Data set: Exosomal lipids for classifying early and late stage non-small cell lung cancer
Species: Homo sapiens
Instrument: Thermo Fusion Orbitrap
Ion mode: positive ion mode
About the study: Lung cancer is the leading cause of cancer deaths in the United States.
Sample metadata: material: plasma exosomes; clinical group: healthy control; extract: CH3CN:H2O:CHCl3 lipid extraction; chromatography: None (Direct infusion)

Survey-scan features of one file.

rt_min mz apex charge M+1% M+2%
3.38 236.177 6.8e5 - - -
3.38 291.195 6.3e5 - - -
3.38 928.833 6.0e5 - - -
3.38 736.433 5.9e5 - - -
3.38 207.174 5.7e5 - - -
3.38 217.159 5.3e5 - - -
3.38 203.143 5.2e5 - - -
3.38 251.164 5.2e5 - - -
3.38 221.117 5.0e5 - - -
3.38 620.536 4.7e5 - - -
3.38 237.148 4.5e5 - - -
3.38 277.216 4.5e5 - - -
3.38 931.852 4.1e5 - - -
3.38 163.112 3.6e5 - - -
3.38 294.206 3.5e5 - - -
3.38 518.322 3.4e5 - - -
3.38 1523.371 3.4e5 - - -
3.38 796.739 3.2e5 - - -
3.38 565.502 3.1e5 - - -
3.38 933.867 2.9e5 - - -
3.38 558.349 2.6e5 - - -
3.47 209.117 1.9e6 - - -
3.47 255.159 1.8e6 - - -
3.47 579.518 1.4e6 - - -
3.47 223.133 1.1e6 - - -
3.47 249.185 8.5e5 - - -
3.47 241.143 7.1e5 - - -
3.47 225.112 5.6e5 - - -
3.47 269.175 5.4e5 - - -
3.47 239.128 5.4e5 - - -
3.47 342.263 4.1e5 - - -
3.47 549.507 3.6e5 - - -
3.47 913.805 3.3e5 - - -
3.47 1203.179 2.9e5 - - -
3.74 202.078 7.4e5 - - -
3.74 151.112 5.4e2 - - -
3.74 191.086 3.8e2 - - -
3.74 201.077 2.4e2 - - -
3.84 153.091 5.3e2 - - -
3.84 1170.379 5.2e2 - - -
